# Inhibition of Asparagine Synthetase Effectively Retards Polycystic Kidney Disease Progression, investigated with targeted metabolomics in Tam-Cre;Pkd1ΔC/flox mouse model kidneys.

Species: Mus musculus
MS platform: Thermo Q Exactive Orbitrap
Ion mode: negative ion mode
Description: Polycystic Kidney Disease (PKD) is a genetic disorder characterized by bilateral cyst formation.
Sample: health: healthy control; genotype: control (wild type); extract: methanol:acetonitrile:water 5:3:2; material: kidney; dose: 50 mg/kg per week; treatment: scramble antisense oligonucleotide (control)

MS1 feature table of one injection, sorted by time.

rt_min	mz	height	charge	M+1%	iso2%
2.83	174.049	6.6e4	-	-	-
2.83	445.336	6.3e4	-	-	-
2.84	612.386	9.7e4	-	-	-
2.84	724.485	7.1e4	-	-	-
2.84	893.611	6.7e4	-	-	-
2.84	365.247	5.4e5	1	16	31
2.84	83.025	4.8e5	-	-	-
2.84	375.276	3.8e5	1	18	-
2.84	221.082	9.3e4	-	-	-
2.84	119.035	6.9e4	-	-	-
2.85	128.933	6.1e4	-	-	-
2.85	433.333	9.8e4	-	-	-
2.85	98.025	9.5e4	-	-	-
2.86	609.528	5.7e5	1	43	-
2.86	809.518	3.0e5	-	-	-
2.86	715.610	2.8e5	1	43	-
2.86	337.205	2.0e5	-	-	-
2.86	173.082	1.1e5	-	-	-
2.86	161.046	8.8e4	-	-	-
2.86	185.046	7.1e4	-	-	-
2.86	403.325	4.4e5	1	24	-
2.86	547.422	1.5e5	-	-	-
2.86	341.225	9.8e4	-	-	-
2.86	365.343	9.7e4	-	-	-
2.86	837.542	8.9e4	-	-	-
2.86	779.641	7.8e4	-	-	-
2.86	481.302	7.1e4	-	-	-
2.86	753.626	6.7e4	-	-	-
2.86	257.139	6.6e4	-	-	-
2.86	287.223	6.3e4	-	-	-
2.87	136.863	2.0e5	-	-	-
2.87	401.236	1.3e5	-	-	-
2.87	393.312	7.2e4	-	-	-
2.87	160.937	1.7e5	-	-	-
2.87	141.017	3.2e5	-	-	-
2.87	117.933	1.2e5	-	-	-
2.88	327.254	1.5e5	-	-	-
2.88	389.292	4.6e5	-	-	-
2.88	97.328	1.7e5	-	-	-
2.88	740.524	1.4e5	-	-	-
2.88	712.487	9.6e4	1	52	-
2.88	679.547	7.9e4	-	-	-
2.89	391.262	1.1e5	-	-	-
2.89	899.493	6.1e4	-	-	-
2.89	821.534	2.2e5	1	73	-
2.89	485.348	2.1e5	-	-	-
2.89	415.307	1.9e5	-	-	-
2.89	328.232	1.6e5	-	-	-
2.89	443.260	7.6e4	-	-	-
2.89	611.329	7.4e4	-	-	-
2.89	521.397	7.4e4	-	-	-
2.89	487.419	6.7e4	-	-	-
2.89	779.523	6.2e4	1	59	-
2.90	97.328	1.9e5	-	-	-
2.90	107.923	1.3e5	-	-	-
2.90	117.056	1.2e5	-	-	-
2.90	866.591	9.1e4	-	-	-
2.90	387.294	9.0e4	-	-	-
2.90	389.272	7.7e4	-	-	-
2.90	466.310	7.4e4	-	-	-
2.90	724.485	6.6e4	-	-	-
2.90	846.614	6.3e4	-	-	-
2.90	598.532	2.5e5	1	25	-
2.90	116.920	8.0e4	-	-	-
2.90	389.342	7.0e4	-	-	-
2.90	74.025	6.8e4	-	-	-
2.91	203.056	8.2e4	-	-	-
2.91	381.337	1.5e5	1	28	-
2.91	521.387	8.4e4	-	-	-
2.91	927.525	7.8e4	-	-	-
2.91	794.529	6.8e4	-	-	-
2.91	741.527	6.3e4	-	-	-
2.92	419.320	7.2e4	-	-	-
2.92	597.529	6.1e5	-	-	-
2.92	723.478	8.0e4	-	-	-
2.92	171.066	1.0e5	-	-	-
2.92	902.522	8.5e4	-	-	-
2.92	741.625	8.3e4	-	-	-
2.92	95.728	7.9e4	-	-	-
2.92	723.517	7.8e4	-	-	-
2.92	526.294	7.8e4	-	-	-
2.92	363.221	7.7e4	-	-	-
2.92	551.363	7.6e4	-	-	-
2.92	572.481	7.2e4	-	-	-
2.92	501.398	7.1e4	-	-	-
2.92	341.196	7.1e4	-	-	-
2.92	331.140	7.0e4	-	-	-
2.92	742.539	6.9e4	-	-	-
2.92	596.526	6.4e4	-	-	-
2.92	353.200	6.3e4	-	-	-
2.92	269.249	6.1e4	-	-	-
2.93	377.299	3.2e5	-	-	-
2.93	389.288	1.4e5	-	-	-
2.93	793.535	1.3e5	-	-	-
2.93	870.616	9.0e4	-	-	-
2.93	199.007	8.5e4	-	-	-
2.93	725.493	7.1e4	-	-	-
2.93	580.360	6.1e4	-	-	-
2.93	173.118	6.1e4	-	-	-
2.93	513.355	7.6e4	-	-	-
2.93	213.150	7.3e4	-	-	-
2.93	821.566	6.2e4	-	-	-
2.94	311.296	6.8e5	1	23	-
2.94	641.591	1.9e5	1	50	-
2.94	789.527	1.6e5	-	-	-
2.94	399.097	1.3e5	-	-	-
2.94	354.247	1.3e5	-	-	-
2.94	459.119	9.5e4	-	-	-
2.94	864.559	7.8e4	-	-	-
2.94	269.212	6.8e4	-	-	-
2.94	509.261	6.1e4	-	-	-
2.94	305.249	4.8e5	-	-	-
2.94	535.413	2.1e5	-	-	-
2.94	375.278	8.9e4	-	-	-
2.94	127.001	7.8e4	-	-	-
2.94	838.559	7.0e4	-	-	-
2.94	306.196	6.9e4	-	-	-
2.94	465.317	6.1e4	-	-	-
2.95	83.025	6.2e5	-	-	-
2.95	635.544	1.3e5	-	-	-
2.95	459.351	9.6e4	-	-	-
2.95	461.349	7.5e4	-	-	-
2.95	315.145	7.7e4	-	-	-
2.95	99.020	7.1e4	-	-	-
2.95	719.466	6.6e4	-	-	-
2.95	243.124	6.2e4	-	-	-
2.96	367.241	1.1e5	-	-	-
2.96	900.506	6.7e4	-	-	-
2.96	661.560	3.1e5	1	43	-
2.96	136.863	2.0e5	-	-	-
2.96	464.315	1.8e5	-	-	-
2.96	375.309	9.0e4	-	-	-
2.96	389.274	6.6e4	-	-	-
2.97	136.965	6.2e4	-	-	-
2.97	261.985	6.1e4	-	-	-
2.97	266.151	6.1e4	-	-	-
2.97	536.406	1.0e5	-	-	-
2.97	240.077	7.4e4	-	-	-
2.98	337.311	1.1e5	-	-	-
2.98	733.502	8.5e4	-	-	-
2.98	405.304	7.6e4	-	-	-
2.98	395.293	6.1e4	-	-	-
2.99	341.270	4.5e5	1	29	-
2.99	671.566	1.4e5	1	31	-
2.99	489.343	7.9e4	-	-	-
2.99	199.170	7.1e4	-	-	-
3.00	499.364	1.8e5	-	-	-
3.01	240.081	7.1e4	-	-	-
3.01	136.863	1.6e5	-	-	-
3.01	293.249	7.7e4	-	-	-
3.01	521.387	6.7e4	-	-	-
3.01	160.937	1.7e5	-	-	-
3.01	222.121	1.2e5	-	-	-
3.02	389.296	4.0e5	-	-	-
3.02	165.041	2.5e5	-	-	-
3.02	242.176	1.5e5	-	-	-
3.02	98.619	6.9e4	-	-	-
3.02	794.529	6.4e4	-	-	-
3.02	451.325	6.2e4	-	-	-
3.02	271.228	6.1e4	-	-	-
3.03	389.294	4.1e5	-	-	-
3.03	117.933	1.6e5	-	-	-
3.03	227.015	7.5e4	-	-	-
3.03	353.200	6.3e4	-	-	-
3.03	788.523	2.3e5	-	-	-
3.03	366.222	1.6e5	-	-	-
3.03	357.280	1.4e5	-	-	-
3.03	687.578	9.6e4	-	-	-
3.03	113.061	8.0e4	-	-	-
3.03	695.466	7.5e4	-	-	-
3.03	422.328	7.4e4	-	-	-
3.03	704.569	7.0e4	-	-	-
3.03	371.138	6.9e4	-	-	-
3.03	759.518	6.8e4	-	-	-
3.03	677.449	6.3e4	-	-	-
3.04	367.215	1.1e5	-	-	-
3.04	890.575	8.5e4	-	-	-
3.04	725.494	6.4e4	-	-	-
3.05	271.119	8.4e4	-	-	-
3.05	876.503	6.2e4	-	-	-
3.05	65.059	7.0e5	-	-	-
3.05	429.213	4.4e5	-	-	-
3.05	485.271	3.1e5	-	-	-
3.05	136.863	1.9e5	-	-	-
3.05	798.537	1.8e5	-	-	-
3.05	152.002	1.0e5	-	-	-
3.05	775.549	1.0e5	-	-	-
3.05	293.249	9.4e4	-	-	-
3.05	669.298	7.5e4	-	-	-
3.06	299.259	3.8e5	-	-	-
3.06	588.539	1.7e5	-	-	-
3.06	157.051	1.3e5	-	-	-
3.06	84.009	1.0e5	-	-	-
3.06	423.261	7.1e4	-	-	-
3.06	394.299	6.6e4	-	-	-
3.06	653.459	1.6e5	-	-	-
3.06	588.528	1.4e5	-	-	-
3.06	241.108	6.8e4	-	-	-
3.06	269.103	6.7e4	-	-	-
3.06	175.061	6.6e4	-	-	-
3.07	291.210	5.7e5	1	17	26
3.07	495.318	4.7e5	1	22	-
3.07	355.158	4.4e5	-	-	-
3.07	537.384	3.6e5	-	-	-
3.07	65.170	2.7e5	-	-	-
3.07	613.560	2.5e5	1	60	-
3.07	100.934	2.3e5	-	-	-
3.07	317.251	2.0e5	-	-	-
3.07	441.263	1.8e5	1	28	51
3.07	337.236	1.8e5	-	-	-
3.07	93.021	1.3e5	-	-	-
3.07	807.603	1.2e5	1	49	-
3.07	257.103	1.2e5	-	-	-
3.07	639.415	1.0e5	-	-	-
3.07	591.321	1.0e5	-	-	-
3.07	395.293	9.3e4	-	-	-
3.07	430.215	9.2e4	-	-	-
3.07	271.082	8.4e4	-	-	-
3.07	97.328	7.5e4	-	-	-
3.07	87.020	6.6e4	-	-	-
3.07	132.923	6.1e4	-	-	-
3.07	561.438	6.1e5	1	32	-
3.07	135.895	6.0e5	-	-	-
3.07	587.339	3.5e5	-	-	-
3.07	797.534	2.6e5	-	-	-
3.07	315.254	2.2e5	-	-	-
3.07	369.259	1.5e5	-	-	-
3.07	513.365	1.0e5	-	-	-
3.07	629.555	9.3e4	-	-	-
3.07	596.348	8.3e4	-	-	-
3.07	621.404	7.4e4	-	-	-
3.07	486.273	6.4e4	-	-	-
3.08	134.047	1.0e5	-	-	-
3.08	789.592	1.0e5	-	-	-
3.08	300.263	8.8e4	-	-	-
3.08	397.254	8.0e4	-	-	-
3.08	189.040	7.0e4	-	-	-
3.08	133.992	6.9e4	-	-	-
3.08	137.892	2.4e5	-	-	-
3.08	661.527	8.0e4	-	-	-
3.08	742.538	6.1e4	-	-	-
3.09	80.917	5.7e5	-	-	-
3.09	168.989	8.7e4	-	-	-
3.09	836.539	6.3e4	-	-	-
3.09	180.034	3.3e5	-	-	-
3.09	537.489	2.5e5	1	32	-
3.09	126.936	9.0e4	-	-	-
3.09	736.491	6.2e4	-	-	-
3.10	898.491	7.8e4	-	-	-
3.10	347.094	7.3e4	-	-	-
3.10	819.551	6.7e4	-	-	-
3.10	723.516	7.1e4	-	-	-
3.10	169.051	7.0e4	-	-	-
3.10	83.025	7.4e5	-	-	-
3.11	587.454	3.7e5	1	41	-
3.11	67.950	3.2e5	-	-	-
3.11	327.254	3.0e5	1	26	-
3.11	325.275	2.6e5	1	28	-
3.11	367.270	1.7e5	-	-	-
3.11	614.543	7.6e4	-	-	-
3.11	563.505	6.8e5	1	40	-
3.11	755.641	6.5e5	1	52	14
3.11	443.356	6.0e5	1	24	-
3.11	317.225	5.2e5	1	22	38
3.11	521.334	1.6e5	-	-	-
3.11	70.312	1.3e5	-	-	-
3.11	363.252	1.2e5	-	-	-
3.11	122.976	9.9e4	-	-	-
3.11	68.061	9.2e4	-	-	-
3.11	185.118	6.9e4	-	-	-
3.11	343.266	6.8e4	-	-	-
3.11	551.363	6.5e4	-	-	-
3.11	257.139	6.3e4	-	-	-
3.12	171.066	6.5e4	-	-	-
3.13	99.926	3.5e5	-	-	-
3.13	136.863	1.7e5	-	-	-
3.13	103.040	8.1e4	-	-	-
3.13	459.351	8.5e4	-	-	-
3.13	903.525	6.5e4	-	-	-
3.14	99.009	6.6e4	-	-	-
3.14	877.509	6.4e4	-	-	-
3.14	827.564	6.3e4	-	-	-
3.14	404.328	7.8e4	-	-	-
3.14	446.170	7.1e4	-	-	-
3.14	389.280	6.9e4	-	-	-
3.14	538.377	6.7e4	-	-	-
3.14	369.268	6.1e4	-	-	-
3.15	97.328	1.2e5	-	-	-
3.15	389.335	6.9e4	-	-	-
3.15	386.328	2.2e5	-	-	-
3.15	362.283	1.8e5	1	23	37
3.15	393.278	1.4e5	-	-	-
3.15	843.595	9.8e4	-	-	-
3.15	913.581	8.6e4	-	-	-
3.15	418.325	7.6e4	-	-	-
3.16	417.322	1.7e5	-	-	-
3.17	218.852	7.0e4	-	-	-
3.17	736.492	6.7e4	-	-	-
3.17	185.045	6.2e4	-	-	-
3.17	637.560	2.2e5	1	62	-
3.17	366.217	8.4e4	-	-	-
3.17	687.579	8.2e4	-	-	-
3.17	227.202	7.0e4	-	-	-
3.17	343.241	6.9e4	-	-	-
3.18	136.863	1.4e5	-	-	-
3.18	266.151	7.8e4	-	-	-
3.18	80.975	6.1e4	-	-	-
3.18	132.868	5.3e5	-	-	-
3.18	116.932	2.4e5	-	-	-
3.18	393.296	2.0e5	-	-	-
3.18	441.250	1.4e5	-	-	-
3.18	536.406	9.3e4	-	-	-
3.18	114.935	8.2e4	-	-	-
3.18	419.202	7.8e4	-	-	-
3.18	892.607	6.9e4	-	-	-
3.18	539.326	6.6e4	-	-	-
3.18	381.229	6.1e4	-	-	-
3.19	840.576	2.2e5	-	-	-
3.19	417.205	1.6e5	-	-	-
3.19	227.093	9.6e4	-	-	-
3.19	389.273	6.8e4	-	-	-
3.19	159.939	7.3e5	-	-	-
3.19	97.328	1.2e5	-	-	-
3.19	866.591	7.6e4	-	-	-
3.19	389.337	6.9e4	-	-	-
3.19	306.196	7.4e4	-	-	-
3.20	161.046	9.0e4	-	-	-
3.20	78.919	5.3e5	-	-	-
3.20	389.288	8.6e4	-	-	-
3.20	451.291	7.2e4	-	-	-
3.20	261.985	6.2e4	-	-	-
3.21	870.617	8.2e4	-	-	-
3.21	389.292	2.8e5	-	-	-
3.21	618.484	7.0e4	-	-	-
3.22	593.373	4.3e5	-	-	-
3.22	429.213	2.9e5	-	-	-
3.22	355.286	1.4e5	-	-	-
3.22	521.387	7.3e4	-	-	-
3.22	352.206	6.9e4	-	-	-
3.22	645.130	6.6e4	-	-	-
3.22	816.533	6.3e4	-	-	-
3.22	99.926	4.0e5	-	-	-
3.22	926.522	1.2e5	1	48	-
3.22	743.641	1.2e5	1	59	-
3.22	96.009	7.4e4	-	-	-
3.22	805.579	6.6e4	-	-	-
3.23	342.173	7.2e4	-	-	-
3.23	365.237	1.3e5	-	-	-
3.23	669.458	7.5e4	-	-	-
3.23	452.278	9.8e4	-	-	-
3.23	575.453	8.7e4	-	-	-
3.24	431.356	1.1e5	-	-	-
3.24	794.528	6.8e4	-	-	-
3.24	535.403	1.8e5	-	-	-
3.24	433.333	1.0e5	-	-	-
3.24	243.124	6.6e4	-	-	-
3.25	389.331	1.2e5	-	-	-
3.25	313.165	6.1e4	-	-	-
3.25	460.283	9.7e4	-	-	-
3.25	212.979	7.1e4	-	-	-
3.26	83.058	3.1e5	-	-	-
3.26	876.504	7.8e4	-	-	-
3.26	127.001	6.8e4	-	-	-
3.26	333.280	1.7e5	-	-	-
3.26	136.863	1.4e5	-	-	-
3.26	547.422	6.5e4	-	-	-
3.27	80.917	5.7e5	-	-	-
3.27	78.919	4.8e5	-	-	-
3.27	403.306	3.2e5	1	22	-
3.27	847.443	2.0e5	-	-	-
3.27	461.349	7.6e4	-	-	-
3.27	453.395	7.2e4	-	-	-
3.27	128.933	6.6e4	-	-	-
3.27	345.168	6.1e4	-	-	-
3.28	106.041	4.5e5	-	-	-
3.29	136.863	1.3e5	-	-	-
3.29	369.268	6.3e4	-	-	-
3.30	94.981	2.7e5	-	-	-
3.32	180.034	2.8e5	-	-	-
3.32	599.544	5.9e5	1	45	-
3.32	83.058	3.9e5	-	-	-
3.32	389.293	2.7e5	-	-	-
3.32	750.527	1.6e5	-	-	-
3.32	83.169	1.6e5	-	-	-
3.32	431.356	1.5e5	1	22	-
3.32	365.237	1.3e5	-	-	-
3.32	97.328	9.5e4	-	-	-
3.32	575.453	6.8e4	-	-	-
3.33	342.247	2.4e5	-	-	-
3.33	585.360	7.3e4	-	-	-
3.33	743.641	9.2e4	1	58	-
3.33	680.478	6.5e4	-	-	-
3.33	509.336	6.3e4	-	-	-
3.33	355.285	7.1e4	-	-	-
3.34	136.863	1.1e5	-	-	-
3.34	788.544	6.3e4	-	-	-
3.34	343.250	6.1e4	-	-	-
3.36	83.025	4.9e5	-	-	-
3.36	538.377	6.8e4	-	-	-
3.36	415.322	7.4e4	-	-	-
